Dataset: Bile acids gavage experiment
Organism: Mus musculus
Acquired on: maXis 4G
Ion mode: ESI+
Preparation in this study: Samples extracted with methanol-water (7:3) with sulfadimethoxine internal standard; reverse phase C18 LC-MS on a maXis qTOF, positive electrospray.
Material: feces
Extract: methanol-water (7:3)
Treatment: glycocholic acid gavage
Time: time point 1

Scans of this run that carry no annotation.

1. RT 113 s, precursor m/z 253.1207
Major, 30-100% at m/z 234.952.
Moderate, 10-30% at m/z 162.057, 174.991, 180.924, 198.929, 216.939, 235.952, 236.949.
Minor, 0-10% at m/z 130.068, 150.094, 156.924, 164.068, 176.070, 194.078, 203.937, 209.928, 218.944, 248.945.

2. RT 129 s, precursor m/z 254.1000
Major, 30-100% at m/z 234.953.
Moderate, 10-30% at m/z 198.927, 216.941, 235.955, 236.949, 239.931.
Minor, 0-10% at m/z 95.022, 107.052, 120.084, 123.066, 129.107, 138.132, 145.069, 174.987, 177.045, 192.105, 201.049, 201.930.

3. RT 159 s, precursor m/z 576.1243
Major, 30-100% at m/z 228.054, 254.033, 272.044, 415.080.
Moderate, 10-30% at m/z 105.038, 210.044, 218.012, 236.023, 327.101, 345.111, 371.090, 397.068, 416.084.
Minor, 0-10% at m/z 174.022, 180.066, 192.032, 255.036, 398.072.

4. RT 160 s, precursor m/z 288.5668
Major, 30-100% at m/z 105.038, 210.045, 228.056.
Moderate, 10-30% at m/z 174.025, 192.035, 254.032.
Minor, 0-10% at m/z 106.041, 180.035, 180.067, 183.035, 193.036, 198.045, 211.047, 218.011, 229.059, 236.022, 255.038, 272.045.

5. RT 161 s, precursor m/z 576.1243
Major, 30-100% at m/z 228.055, 254.033, 272.044.
Moderate, 10-30% at m/z 105.038, 210.044, 218.012, 236.023, 327.099, 345.110, 397.068, 415.079.
Minor, 0-10% at m/z 174.023, 192.035, 229.056, 255.037, 371.091, 416.085, 471.037.

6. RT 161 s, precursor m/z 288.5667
Major, 30-100% at m/z 105.037, 210.044, 228.054.
Moderate, 10-30% at m/z 174.025, 192.034, 254.035.
Minor, 0-10% at m/z 106.041, 162.023, 180.038, 181.021, 198.044, 199.028, 211.054, 218.012, 229.058, 232.047, 236.024, 272.041.

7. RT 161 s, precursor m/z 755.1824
Major, 30-100% at m/z 397.070, 415.081.
Moderate, 10-30% at m/z 254.033, 398.072, 416.081.
Minor, 0-10% at m/z 202.048, 272.045, 327.101, 345.116, 371.090, 415.027.

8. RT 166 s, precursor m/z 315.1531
Major, 30-100% at m/z 134.100, 162.058.
Moderate, 10-30% at m/z 135.103, 185.089, 254.034, 284.132.
Minor, 0-10% at m/z 105.039, 109.067, 110.072, 144.046, 163.065, 178.087, 200.000, 216.099, 220.024, 224.056, 241.120, 285.136.

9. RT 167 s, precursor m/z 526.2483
Major, 30-100% at m/z 162.057, 208.062, 282.028.
Moderate, 10-30% at m/z 129.105, 136.080, 163.061, 183.111, 209.061, 300.039, 317.119, 321.137, 453.062, 471.072.
Minor, 0-10% at m/z 239.099, 246.015, 264.012, 269.120, 443.081.

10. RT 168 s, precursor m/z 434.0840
Major, 30-100% at m/z 162.057, 208.061, 230.043.
Moderate, 10-30% at m/z 282.028, 300.039.
Minor, 0-10% at m/z 163.060, 209.064, 246.010, 264.018, 427.079.

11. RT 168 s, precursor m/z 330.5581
Major, 30-100% at m/z 162.057, 208.061, 282.028.
Moderate, 10-30% at m/z 163.059, 238.039, 246.008, 254.033, 256.050, 264.019, 300.039.
Minor, 0-10% at m/z 164.072, 209.063, 220.029, 236.023, 283.032, 301.039.

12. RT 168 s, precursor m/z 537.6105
Major, 30-100% at m/z 208.061, 471.068.
Moderate, 10-30% at m/z 162.056, 453.057.
Minor, 0-10% at m/z 209.063, 282.026, 454.062, 472.072.

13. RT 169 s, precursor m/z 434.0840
Major, 30-100% at m/z 162.057, 208.061, 230.042.
Moderate, 10-30% at m/z 190.051, 282.027.
Minor, 0-10% at m/z 163.059, 209.065, 246.007, 264.017, 300.039.

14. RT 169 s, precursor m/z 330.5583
Major, 30-100% at m/z 162.057, 282.028.
Moderate, 10-30% at m/z 163.060, 208.061, 256.049, 264.018, 300.038.
Minor, 0-10% at m/z 190.050, 202.020, 210.045, 228.055, 238.040, 246.008, 254.032, 283.033.

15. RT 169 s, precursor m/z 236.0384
Major, 30-100% at m/z 162.056.
Moderate, 10-30% at m/z 144.047, 163.060, 210.045, 228.053.
Minor, 0-10% at m/z 116.054, 134.063, 146.061, 148.043, 174.025, 190.049, 199.999, 202.019, 208.007, 220.030, 221.036.

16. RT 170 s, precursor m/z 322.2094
Major, 30-100% at m/z 151.125, 235.179, 322.213.
Moderate, 10-30% at m/z 110.074, 162.057, 177.140, 219.187, 278.222, 280.198.
Minor, 0-10% at m/z 116.053, 144.084, 150.118, 152.126, 156.080, 234.192, 236.210, 276.207, 279.224.

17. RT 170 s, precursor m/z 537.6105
Major, 30-100% at m/z 162.057, 190.051, 208.061, 453.059.
Moderate, 10-30% at m/z 209.064, 282.027, 454.061, 471.069.
Minor, 0-10% at m/z 163.061, 455.063, 472.071.

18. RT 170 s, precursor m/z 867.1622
Major, 30-100% at m/z 453.060, 471.070.
Moderate, 10-30% at m/z 454.062.
Minor, 0-10% at m/z 208.061, 455.066, 472.073.

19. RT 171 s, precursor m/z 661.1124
Major, 30-100% at m/z 282.028, 453.058, 471.072.
Moderate, 10-30% at m/z 162.058, 190.050, 208.061, 246.008, 264.019, 300.039, 454.065.
Minor, 0-10% at m/z 191.052, 209.062, 283.027, 284.018, 301.040, 472.076.

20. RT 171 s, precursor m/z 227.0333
Major, 30-100% at m/z 162.057.
Moderate, 10-30% at m/z 116.054, 134.063, 144.046, 163.061, 210.044, 220.026.
Minor, 0-10% at m/z 149.056, 172.007, 174.024, 184.008, 192.030, 202.018, 208.030, 218.011, 221.034.

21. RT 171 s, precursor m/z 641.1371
Major, 30-100% at m/z 208.060, 230.041, 453.061.
Moderate, 10-30% at m/z 162.057, 190.052, 209.067, 471.075.
Minor, 0-10% at m/z 231.046, 433.203, 434.177, 437.081, 439.073, 454.053, 454.083, 472.080, 621.223.

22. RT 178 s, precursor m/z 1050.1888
Major, 30-100% at m/z 338.083, 537.086, 555.087, 713.112.
Moderate, 10-30% at m/z 360.066, 538.082, 556.089, 714.116, 715.119.
Minor, 0-10% at m/z 339.087, 379.059, 539.091, 555.036, 557.102, 578.095, 695.098, 716.113, 1050.191.

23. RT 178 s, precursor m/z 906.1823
Major, 30-100% at m/z 338.086, 537.079, 555.085, 556.096, 713.115.
Moderate, 10-30% at m/z 162.058, 360.066, 379.058, 394.043, 538.087, 539.086, 714.114.
Minor, 0-10% at m/z 324.035, 334.015, 339.089, 340.086, 377.022, 421.075.

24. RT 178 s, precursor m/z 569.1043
Major, 30-100% at m/z 162.056, 184.036, 236.020, 254.032, 268.048, 278.033, 306.027, 349.085, 367.092, 393.073, 411.083.
Moderate, 10-30% at m/z 200.004, 255.040, 286.056, 288.022, 324.037, 338.080, 360.067.

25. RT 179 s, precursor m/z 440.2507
Major, 30-100% at m/z 253.084, 352.153, 369.177, 423.224.
Moderate, 10-30% at m/z 107.053, 147.049, 162.058, 245.163, 246.113, 254.089, 353.157, 440.255.
Minor, 0-10% at m/z 110.073, 112.116, 203.117, 204.106, 370.184, 424.222.

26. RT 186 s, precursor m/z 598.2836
Major, 30-100% at m/z 156.079, 177.055.
Moderate, 10-30% at m/z 110.076, 116.073, 120.086, 164.071, 186.052, 250.147, 263.135, 267.172.
Minor, 0-10% at m/z 111.076, 129.109, 246.090, 257.103, 293.141, 294.136, 340.104, 443.218.

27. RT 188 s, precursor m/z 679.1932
Major, 30-100% at m/z 164.073, 340.102.
Moderate, 10-30% at m/z 165.076, 192.067, 341.105.
Minor, 0-10% at m/z 130.091, 146.059, 162.060, 173.130, 213.130, 214.049, 227.095, 277.100, 297.086, 317.068, 338.086, 343.129, 484.242.

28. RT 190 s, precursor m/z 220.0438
Major, 30-100% at m/z 146.063.
Moderate, 10-30% at m/z 128.051, 147.064, 202.016.
Minor, 0-10% at m/z 118.071, 120.082, 126.062, 129.055, 132.046, 132.082, 133.054, 133.074, 144.049, 144.917, 147.047, 184.008, 193.988, 194.944.

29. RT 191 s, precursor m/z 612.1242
Major, 30-100% at m/z 266.033, 421.069.
Moderate, 10-30% at m/z 230.013, 248.024, 267.036, 284.044, 422.071, 439.080.
Minor, 0-10% at m/z 146.062, 174.057, 192.067, 268.037, 440.084.

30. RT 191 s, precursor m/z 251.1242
Major, 30-100% at m/z 89.045, 117.038, 145.032, 146.065, 149.062, 238.042.
Moderate, 10-30% at m/z 106.046, 118.068, 128.052, 130.069, 134.040, 146.033, 177.055, 193.139, 207.056, 209.056, 239.042.
Minor, 0-10% at m/z 162.057.

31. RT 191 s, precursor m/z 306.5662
Major, 30-100% at m/z 146.062, 266.033.
Moderate, 10-30% at m/z 147.066, 238.039, 240.054.
Minor, 0-10% at m/z 128.052, 174.057, 186.023, 192.067, 202.016, 204.034, 220.027, 222.044, 230.013, 248.025, 267.036, 284.044.

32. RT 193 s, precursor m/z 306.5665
Major, 30-100% at m/z 146.062, 266.033.
Moderate, 10-30% at m/z 86.102, 116.073, 129.074, 129.107, 159.114, 174.055, 179.156, 196.076, 231.016, 238.043, 240.052, 284.039.
Minor, 0-10% at m/z 120.083, 123.050, 216.099, 262.109.

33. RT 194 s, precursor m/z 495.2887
Major, 30-100% at m/z 155.121, 265.086, 493.283, 495.290.
Moderate, 10-30% at m/z 84.086, 86.102, 112.121, 119.055, 120.058, 136.077, 163.074, 177.052, 185.167, 208.090, 229.200, 251.067, 253.086, 266.090.

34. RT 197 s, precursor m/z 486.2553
Major, 30-100% at m/z 141.069, 206.117.
Moderate, 10-30% at m/z 110.075, 149.061, 169.134, 205.131, 246.122, 277.187, 279.136, 294.215.
Minor, 0-10% at m/z 84.087, 116.073, 173.132, 177.056, 197.128, 220.134, 294.177, 408.184.

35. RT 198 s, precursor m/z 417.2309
Major, 30-100% at m/z 253.140.
Moderate, 10-30% at m/z 216.124, 254.142.
Minor, 0-10% at m/z 120.082, 129.107, 164.072, 175.121, 183.151, 415.183, 415.260.

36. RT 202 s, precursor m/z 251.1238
Major, 30-100% at m/z 130.068.
Moderate, 10-30% at m/z 131.072, 234.042.
Minor, 0-10% at m/z 91.058, 103.061, 108.090, 117.072, 140.051, 146.062, 182.085, 190.034, 198.024, 206.052, 216.035, 222.039, 223.041, 234.954, 235.043.

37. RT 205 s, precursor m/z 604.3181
Major, 30-100% at m/z 206.118, 454.269, 520.278.
Moderate, 10-30% at m/z 150.095, 180.106, 198.111, 207.122, 216.124, 220.133, 234.135, 263.173, 275.177, 288.210, 289.192, 455.268, 521.279, 550.294, 604.322.

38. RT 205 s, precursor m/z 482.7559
Major, 30-100% at m/z 110.077, 156.078.
Moderate, 10-30% at m/z 136.078, 162.054, 187.143, 213.121, 215.140, 230.115, 258.110, 329.057.
Minor, 0-10% at m/z 86.101, 173.096, 189.055, 239.183, 243.134, 272.132, 294.218, 481.189.

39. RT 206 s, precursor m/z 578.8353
Major, 30-100% at m/z 143.120, 196.143, 197.131, 214.156, 225.123, 242.149, 299.173, 367.230, 395.231.
Moderate, 10-30% at m/z 86.102, 101.077, 147.116, 224.145, 248.155, 412.251, 462.199, 475.282, 570.328.

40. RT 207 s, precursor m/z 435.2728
Major, 30-100% at m/z 187.145, 226.118.
Moderate, 10-30% at m/z 136.078, 155.084, 188.151, 204.137, 215.140, 225.159, 260.037, 311.208, 317.216.
Minor, 0-10% at m/z 86.103, 120.084, 129.105, 147.117, 175.117, 283.142, 339.200.

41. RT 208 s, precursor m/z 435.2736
Major, 30-100% at m/z 187.146, 225.160.
Moderate, 10-30% at m/z 112.079, 155.082, 215.140, 226.118, 253.152.
Minor, 0-10% at m/z 127.092, 130.087, 143.121, 147.116, 204.140, 226.169, 227.123, 297.133, 317.218, 433.210, 433.310.

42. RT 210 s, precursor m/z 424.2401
Major, 30-100% at m/z 100.080, 118.090.
Moderate, 10-30% at m/z 128.075, 231.168.
Minor, 0-10% at m/z 86.104, 101.085, 110.076, 119.091, 120.082, 123.053, 136.077, 143.120, 158.064, 159.093, 185.165, 213.123, 232.178, 262.183.

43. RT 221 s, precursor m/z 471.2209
Major, 30-100% at m/z 177.057.
Moderate, 10-30% at m/z 86.064, 86.101, 107.054, 116.076, 145.030, 147.049, 157.115, 204.102, 234.114, 255.102, 275.173, 292.205, 294.154, 297.106, 309.089, 315.121, 471.223.

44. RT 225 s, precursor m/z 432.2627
Major, 30-100% at m/z 216.123, 228.062.
Moderate, 10-30% at m/z 120.082, 123.119, 131.053, 136.077, 147.118, 159.068, 249.161, 391.202, 432.258.
Minor, 0-10% at m/z 102.096, 156.072, 175.116, 187.147, 251.103, 366.136, 378.167.

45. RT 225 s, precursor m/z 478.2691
Major, 30-100% at m/z 120.084, 187.145.
Moderate, 10-30% at m/z 116.074, 131.054, 188.149, 215.139, 263.136.
Minor, 0-10% at m/z 101.075, 103.056, 121.086, 130.053, 130.092, 136.078, 142.126, 143.119, 180.106, 207.069, 264.144.

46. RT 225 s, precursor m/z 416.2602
Major, 30-100% at m/z 416.264.
Moderate, 10-30% at m/z 86.104, 116.075, 120.087, 123.045, 131.053, 153.060, 159.093, 191.152, 210.072, 220.058, 228.051, 229.037, 286.131, 396.231, 399.314, 413.251, 414.256.

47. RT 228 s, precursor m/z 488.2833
Major, 30-100% at m/z 166.051.
Moderate, 10-30% at m/z 295.163.
Minor, 0-10% at m/z 122.066, 126.059, 138.056, 166.087, 167.051, 183.148, 199.182, 211.147, 217.134, 245.123, 296.171, 297.140, 341.169, 377.184.

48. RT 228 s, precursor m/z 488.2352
Major, 30-100% at m/z 138.058, 166.051.
Moderate, 10-30% at m/z 108.048, 120.086, 122.064, 126.058, 295.164.
Minor, 0-10% at m/z 102.060, 110.068, 120.048, 167.054, 170.119, 217.134, 245.127, 277.153, 341.168, 377.181, 488.238.

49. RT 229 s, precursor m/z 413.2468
Major, 30-100% at m/z 149.076, 206.080, 283.110, 395.160, 411.231, 413.249.
Moderate, 10-30% at m/z 107.055, 136.078, 159.063, 164.071, 199.187, 207.080, 249.109, 261.123, 284.111, 393.184, 396.171.
Minor, 0-10% at m/z 152.076.

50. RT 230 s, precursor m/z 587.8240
Major, 30-100% at m/z 180.103, 187.145.
Moderate, 10-30% at m/z 86.099, 181.099, 215.140, 260.198, 305.189, 469.235, 585.359, 586.322.
Minor, 0-10% at m/z 173.132, 209.071, 276.188, 293.152, 303.168, 504.314, 523.119, 585.189.

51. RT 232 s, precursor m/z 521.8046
Major, 30-100% at m/z 215.102, 218.104, 331.184.
Moderate, 10-30% at m/z 116.075, 120.086, 143.114, 162.056, 187.110, 218.075, 228.087, 228.139, 239.138, 245.117, 263.139, 313.171, 359.177, 520.277.
Minor, 0-10% at m/z 329.171.

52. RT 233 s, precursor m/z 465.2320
Major, 30-100% at m/z 465.233.
Moderate, 10-30% at m/z 254.069, 272.079.
Minor, 0-10% at m/z 120.086, 143.124, 156.079, 180.104, 185.062, 197.129, 256.048, 272.043, 287.121, 323.231, 361.145, 377.139, 379.150, 386.065, 450.161.

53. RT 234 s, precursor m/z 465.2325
Major, 30-100% at m/z 465.234.
Minor, 0-10% at m/z 120.084, 130.068, 135.114, 161.059, 173.058, 180.087, 181.096, 231.088, 254.076, 258.106, 292.149, 343.126, 344.127, 361.140, 378.158, 379.154, 452.182.

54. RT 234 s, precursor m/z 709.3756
Major, 30-100% at m/z 267.169, 709.379.
Moderate, 10-30% at m/z 250.142, 415.222, 443.214.
Minor, 0-10% at m/z 180.104, 268.174, 355.123, 398.197, 425.210, 426.187, 444.218, 467.210, 514.296, 531.317, 555.318, 691.373, 692.365.

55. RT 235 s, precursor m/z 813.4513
Major, 30-100% at m/z 467.215.
Moderate, 10-30% at m/z 313.148, 371.163, 465.234, 466.234, 468.217, 575.334, 811.353.
Minor, 0-10% at m/z 86.106, 242.115, 270.170, 303.181, 372.166, 401.164, 445.221, 477.275, 546.241, 811.438.

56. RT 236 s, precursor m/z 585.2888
Major, 30-100% at m/z 166.052.
Moderate, 10-30% at m/z 120.084, 138.058, 167.054, 295.166, 585.291.
Minor, 0-10% at m/z 116.077, 122.062, 126.058, 136.081, 180.104, 233.163, 251.133, 263.140, 278.153, 296.164, 541.267, 542.274.

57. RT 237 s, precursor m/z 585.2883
Major, 30-100% at m/z 166.051.
Moderate, 10-30% at m/z 120.084, 138.057, 167.055, 295.163, 585.292.
Minor, 0-10% at m/z 122.061, 126.060, 129.104, 148.043, 159.088, 182.084, 263.138, 277.152, 295.120, 329.144, 541.268, 583.386.

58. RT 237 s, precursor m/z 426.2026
Major, 30-100% at m/z 180.102.
Moderate, 10-30% at m/z 181.105, 301.114.
Minor, 0-10% at m/z 117.037, 126.094, 135.074, 136.080, 167.068, 172.133, 173.134, 182.109, 185.095, 185.170, 215.136, 247.134, 260.070, 292.090, 300.127.

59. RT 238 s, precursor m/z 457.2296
Major, 30-100% at m/z 206.118, 309.175.
Moderate, 10-30% at m/z 107.052, 126.097, 134.061, 136.040, 136.079, 143.122, 144.104, 201.127, 202.053, 207.117, 310.177, 315.132.
Minor, 0-10% at m/z 137.066, 215.150, 265.156, 292.163.

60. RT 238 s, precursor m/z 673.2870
Major, 30-100% at m/z 344.172, 673.295.
Moderate, 10-30% at m/z 120.084, 180.102, 215.143, 229.123, 300.131, 343.165, 345.170, 402.118, 468.244, 469.251, 470.260, 511.288, 548.207, 553.300.
Minor, 0-10% at m/z 213.124, 549.198.

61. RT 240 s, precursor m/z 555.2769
Major, 30-100% at m/z 136.042.
Moderate, 10-30% at m/z 120.085, 265.157, 511.255, 555.280.
Minor, 0-10% at m/z 137.044, 137.071, 180.103, 181.108, 185.127, 187.148, 193.096, 221.128, 222.126, 249.120, 293.138, 361.088, 553.260.

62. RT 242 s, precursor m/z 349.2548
Major, 30-100% at m/z 211.075, 225.091, 253.085, 267.103, 271.096.
Moderate, 10-30% at m/z 105.072, 130.068, 183.084, 207.079, 210.066, 223.077, 226.096, 239.104, 249.092, 272.097, 277.082, 295.094, 326.073.

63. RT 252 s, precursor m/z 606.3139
Major, 30-100% at m/z 206.117, 277.190, 440.252, 458.261.
Moderate, 10-30% at m/z 207.124, 278.192, 359.163, 441.247, 459.269, 466.236.
Minor, 0-10% at m/z 236.125, 263.139, 299.145, 360.163, 442.252, 467.231, 468.251, 606.313.

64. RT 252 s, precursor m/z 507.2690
Major, 30-100% at m/z 382.257, 507.270.
Moderate, 10-30% at m/z 126.023, 221.155, 323.186, 383.257.
Minor, 0-10% at m/z 120.083, 180.105, 203.146, 204.086, 217.135, 230.108, 242.156, 244.113, 314.183, 346.167, 381.264, 505.314.

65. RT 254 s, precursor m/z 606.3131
Major, 30-100% at m/z 206.118, 277.189, 440.249, 458.262.
Moderate, 10-30% at m/z 207.122, 278.191, 441.249, 459.266.
Minor, 0-10% at m/z 107.053, 165.059, 205.135, 222.113, 236.127, 293.187, 359.157, 442.260, 466.232, 606.317.

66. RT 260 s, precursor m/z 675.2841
Major, 30-100% at m/z 675.287.
Moderate, 10-30% at m/z 463.185.
Minor, 0-10% at m/z 116.073, 140.066, 147.119, 151.076, 167.095, 177.054, 180.102, 187.142, 209.136, 250.139, 293.177, 303.168, 454.161, 464.186, 477.195, 490.198.

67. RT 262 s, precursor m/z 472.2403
Major, 30-100% at m/z 180.103.
Moderate, 10-30% at m/z 181.105, 347.159.
Minor, 0-10% at m/z 124.079, 151.110, 156.078, 175.116, 177.055, 243.088, 247.084, 303.172, 333.177, 347.119, 349.175, 351.179, 369.141, 451.164, 469.217.

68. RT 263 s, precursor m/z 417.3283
Major, 30-100% at m/z 111.083, 115.093, 119.088, 125.100, 135.119, 148.049, 149.136, 228.159, 242.172, 289.104, 294.134, 319.226, 345.089, 346.274, 364.278, 381.302, 399.318, 401.148.

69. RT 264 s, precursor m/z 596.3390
Major, 30-100% at m/z 345.177, 468.248, 469.248, 470.259, 593.333, 594.332.
Moderate, 10-30% at m/z 166.086, 227.115, 322.188, 327.174, 344.167, 346.182, 347.192, 350.180, 471.268, 554.249.
Minor, 0-10% at m/z 301.156, 368.184.

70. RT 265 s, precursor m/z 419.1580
Major, 30-100% at m/z 289.094, 419.162.
Moderate, 10-30% at m/z 133.105, 295.143, 299.098, 301.118, 401.155.
Minor, 0-10% at m/z 121.103, 130.071, 158.101, 180.105, 191.073, 203.049, 210.090, 230.086, 242.173, 296.147, 399.317.

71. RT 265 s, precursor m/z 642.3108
Major, 30-100% at m/z 642.314.
Minor, 0-10% at m/z 116.075, 136.075, 180.108, 195.066, 214.080, 215.138, 223.123, 345.141, 346.135, 367.144, 406.128, 471.239, 473.234, 477.207, 532.280, 589.325, 640.412.

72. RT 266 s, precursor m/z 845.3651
Major, 30-100% at m/z 845.367.
Moderate, 10-30% at m/z 213.124, 265.153.
Minor, 0-10% at m/z 121.034, 136.086, 157.085, 161.059, 213.104, 217.114, 251.134, 263.139, 345.135, 366.194, 417.187, 587.204, 593.327, 709.368, 843.389.

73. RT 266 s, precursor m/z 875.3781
Major, 30-100% at m/z 875.384.
Minor, 0-10% at m/z 201.125, 203.155, 237.163, 261.156, 267.168, 344.172, 351.089, 439.193, 449.203, 457.246, 499.207, 591.248, 591.303, 593.332, 594.339, 805.320, 873.341.

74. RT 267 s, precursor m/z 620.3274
Major, 30-100% at m/z 206.118, 277.189, 454.264, 472.277.
Moderate, 10-30% at m/z 180.103, 207.120, 250.107, 250.143, 278.192, 344.175, 442.266, 455.264, 457.981, 477.989, 539.997, 558.021, 617.314, 620.332.
